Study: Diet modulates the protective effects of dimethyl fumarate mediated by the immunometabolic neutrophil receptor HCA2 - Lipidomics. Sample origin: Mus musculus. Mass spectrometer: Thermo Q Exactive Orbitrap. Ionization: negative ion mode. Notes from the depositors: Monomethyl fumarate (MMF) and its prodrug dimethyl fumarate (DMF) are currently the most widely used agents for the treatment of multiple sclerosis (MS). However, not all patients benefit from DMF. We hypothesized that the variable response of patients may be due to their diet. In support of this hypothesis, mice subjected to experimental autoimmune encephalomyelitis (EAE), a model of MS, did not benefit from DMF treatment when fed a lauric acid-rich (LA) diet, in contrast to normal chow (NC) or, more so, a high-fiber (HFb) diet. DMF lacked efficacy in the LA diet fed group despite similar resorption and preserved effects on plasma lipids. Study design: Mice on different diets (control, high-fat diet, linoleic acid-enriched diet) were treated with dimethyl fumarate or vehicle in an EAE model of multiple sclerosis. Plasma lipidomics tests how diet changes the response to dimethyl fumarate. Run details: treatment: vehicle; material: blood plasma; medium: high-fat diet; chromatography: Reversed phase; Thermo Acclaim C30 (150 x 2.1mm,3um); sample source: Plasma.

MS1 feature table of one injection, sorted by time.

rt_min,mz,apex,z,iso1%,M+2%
1.42,316.042,1.9e5,-,-,-
1.42,415.216,1.6e5,-,-,-
1.46,273.073,5.4e5,-,-,-
1.46,361.202,5.1e5,-,-,-
1.46,496.274,4.0e5,-,-,-
1.46,621.122,3.4e5,-,-,-
1.46,627.138,2.5e5,-,-,-
1.46,333.023,1.5e5,-,-,-
1.51,283.155,6.0e5,1,19,-
1.51,347.003,4.6e5,-,-,-
1.51,291.075,1.7e5,-,-,-
1.56,315.127,7.1e5,-,-,-
1.56,439.246,7.0e5,-,-,-
1.56,331.191,4.9e5,-,-,-
1.56,321.138,3.1e5,-,-,-
1.56,305.142,2.4e5,-,-,-
1.56,649.120,2.1e5,-,-,-
1.56,671.102,2.0e5,-,-,-
1.56,703.042,1.7e5,-,-,-
1.56,693.084,1.7e5,-,-,-
1.56,498.930,9.9e4,-,-,-
1.59,341.999,7.2e5,-,-,-
1.59,497.167,6.0e5,1,37,-
1.59,709.054,2.7e5,-,-,-
1.59,687.073,2.7e5,-,-,-
1.59,453.286,2.0e5,-,-,-
1.59,556.326,2.0e5,-,-,-
1.59,403.270,1.5e5,-,-,-
1.63,300.005,7.1e5,-,-,-
1.63,365.023,3.7e5,-,-,-
1.63,309.040,2.9e5,-,-,-
1.63,405.264,2.2e5,-,-,-
1.68,395.243,3.9e5,1,27,-
1.68,431.220,2.7e5,-,-,-
1.68,309.170,1.1e5,-,-,-
1.68,294.179,7.7e4,-,-,-
1.71,303.920,5.9e5,-,-,-
1.71,305.917,3.9e5,-,-,-
1.71,761.355,2.3e5,1,46,-
1.71,293.175,2.2e5,-,-,-
1.71,1054.057,7.7e4,-,-,-
1.71,544.303,4.2e4,-,-,-
1.76,257.176,2.8e5,-,-,-
1.76,349.238,2.3e5,1,24,-
1.76,341.197,9.1e4,-,-,-
1.76,267.114,8.6e4,-,-,-
1.76,705.041,6.5e4,-,-,-
1.76,718.002,6.5e4,-,-,-
1.76,351.217,5.2e4,-,-,-
1.76,1085.994,5.2e4,-,-,-
1.76,449.327,4.9e4,-,-,-
1.76,1016.103,4.4e4,-,-,-
1.79,420.218,9.3e4,-,-,-
1.79,314.241,7.8e4,-,-,-
1.79,343.003,6.5e4,-,-,-
1.79,994.123,6.2e4,-,-,-
1.81,329.039,6.1e4,-,-,-
1.81,729.112,6.1e4,-,-,-
1.81,775.484,6.0e4,-,-,-
1.81,724.014,4.8e4,-,-,-
1.81,742.993,3.9e4,-,-,-
1.84,281.176,1.9e5,1,19,-
1.84,269.176,1.4e5,-,-,-
1.84,356.190,1.2e5,-,-,-
1.84,461.258,9.0e4,-,-,-
1.84,478.198,7.2e4,-,-,-
1.84,693.135,6.7e4,-,-,-
1.84,691.138,6.5e4,-,-,-
1.84,655.443,6.2e4,-,-,-
1.84,584.357,5.5e4,-,-,-
1.84,583.256,4.9e4,-,-,-
1.84,524.336,4.6e4,-,-,-
1.84,314.069,3.8e4,-,-,-
1.84,354.174,3.6e4,-,-,-
1.86,313.238,3.2e5,-,-,-
1.86,445.295,1.2e5,-,-,-
1.86,1025.053,5.0e4,-,-,-
1.86,731.110,4.9e4,-,-,-
1.90,343.062,9.9e4,-,-,-
1.90,305.174,4.4e4,-,-,-
1.90,733.972,3.9e4,-,-,-
1.90,698.911,3.5e4,-,-,-
1.92,283.191,6.6e5,1,18,-
1.92,295.191,2.5e5,1,24,-
1.92,499.285,1.1e5,-,-,-
1.92,687.318,9.0e4,-,-,-
1.92,321.147,4.8e4,-,-,-
1.92,344.016,4.6e4,-,-,-
1.96,311.222,1.8e5,-,-,-
1.96,403.066,9.1e4,-,-,-
1.96,321.207,6.5e4,-,-,-
1.96,534.284,4.5e4,-,-,-
1.96,414.232,3.9e4,-,-,-
1.99,277.181,2.0e5,1,25,-
1.99,710.980,1.1e5,-,-,-
1.99,787.135,7.5e4,-,-,-
1.99,785.139,7.3e4,-,-,-
1.99,269.212,4.7e4,-,-,-
1.99,315.137,4.3e4,-,-,-
1.99,307.153,4.3e4,-,-,-
1.99,307.191,4.3e4,-,-,-
1.99,605.332,3.7e4,-,-,-
1.99,435.296,3.1e4,-,-,-
2.01,297.153,6.5e5,1,16,7
2.01,309.207,1.4e5,-,-,-
2.01,447.312,6.2e4,-,-,-
2.01,1026.058,5.0e4,-,-,-
2.01,358.206,4.2e4,-,-,-
2.04,377.269,1.4e5,1,28,-
2.04,333.207,3.1e4,-,-,-
2.04,337.238,3.1e4,-,-,-
2.07,434.972,3.9e4,-,-,-
2.09,485.069,1.4e5,1,30,-
2.09,547.957,6.0e4,-,-,-
2.09,711.985,5.1e4,-,-,-
2.09,425.017,4.7e4,-,-,-
2.09,772.954,4.0e4,-,-,-
2.14,550.294,7.5e4,-,-,-
2.14,688.998,7.2e4,-,-,-
2.17,610.315,1.3e5,-,-,-
2.19,315.254,3.2e5,-,-,-
2.19,501.301,1.9e5,-,-,-
2.19,536.299,1.3e5,-,-,-
2.19,295.228,8.8e4,-,-,-
2.19,526.294,5.6e4,-,-,-
2.23,326.187,3.0e5,-,-,-
2.23,285.207,1.8e5,-,-,-
2.23,661.276,6.4e4,-,-,-
2.23,643.289,6.3e4,-,-,-
2.23,327.180,6.3e4,-,-,-
2.25,309.174,5.7e5,-,-,-
2.25,586.315,8.7e4,-,-,-
2.29,761.506,1.8e5,-,-,-
2.29,630.303,1.1e5,-,-,-
2.29,277.217,7.2e4,-,-,-
2.34,452.278,6.0e5,-,-,-
2.34,687.277,3.5e5,-,-,-
2.34,311.222,1.9e5,-,-,-
2.38,421.226,4.2e5,-,-,-
2.67,554.301,5.0e5,-,-,-
2.77,700.305,5.0e5,-,-,-
2.86,552.330,3.9e5,-,-,-
2.90,676.305,6.4e5,-,-,-
2.90,609.320,6.2e5,-,-,-
2.95,1177.662,5.9e5,-,-,-
2.95,682.333,5.1e5,-,-,-
2.95,329.248,5.1e5,-,-,-
2.95,305.248,2.7e5,-,-,-
3.05,584.299,7.4e5,-,-,-
3.05,839.327,4.0e5,-,-,-
3.14,1111.687,6.2e5,-,-,-
3.34,528.308,3.5e5,-,-,-
3.38,544.344,7.8e5,-,-,-
3.38,2058.245,4.4e5,1,119,50
3.43,1970.193,6.5e5,1,102,62
3.43,2015.223,5.6e5,1,61,-
3.43,2103.274,2.9e5,-,-,-
3.43,2147.295,2.7e5,-,-,-
3.43,300.004,1.6e5,-,-,-
3.48,524.335,5.6e5,1,35,-
3.48,464.313,5.3e5,-,-,-
3.48,307.263,1.5e5,-,-,-
3.48,660.349,1.4e5,-,-,-
3.48,496.303,1.1e5,-,-,-
3.52,1838.118,7.7e5,1,130,60
3.52,653.405,7.5e5,1,45,-
3.52,701.426,3.3e5,-,-,-
3.52,745.452,2.8e5,-,-,-
3.52,691.397,2.0e5,1,46,-
3.52,588.330,1.2e5,-,-,-
3.57,1750.067,7.7e5,1,101,-
3.57,1706.042,7.5e5,1,99,47
3.57,315.041,2.2e5,-,-,-
3.57,642.377,1.1e5,-,-,-
3.57,341.999,9.9e4,-,-,-
3.57,582.356,7.8e4,-,-,-
3.61,1662.016,5.6e5,1,95,53
3.61,1617.990,4.6e5,1,106,48
3.61,594.339,1.4e5,-,-,-
3.61,662.325,8.7e4,-,-,-
3.66,1573.964,3.9e5,1,88,48
3.66,1229.330,3.2e5,1,107,33
3.66,1529.937,3.0e5,1,83,32
3.66,622.333,2.6e5,1,35,-
3.66,690.320,1.5e5,-,-,-
3.66,1485.910,1.4e5,1,121,-
3.66,463.291,1.3e5,-,-,-
3.66,758.309,9.0e4,-,-,-
3.66,568.176,7.4e4,-,-,-
3.71,602.162,5.8e5,1,47,-
3.71,682.149,2.8e5,1,47,-
3.71,674.219,2.1e5,-,-,-
3.71,750.137,1.9e5,-,-,-
3.71,269.248,1.8e5,1,25,-
3.71,658.172,1.4e5,-,-,-
3.71,1441.884,1.2e5,-,-,-
3.71,674.182,1.1e5,-,-,-
3.71,818.122,5.7e4,-,-,-
3.75,667.307,4.9e5,-,-,-
3.75,580.362,3.1e5,1,44,-
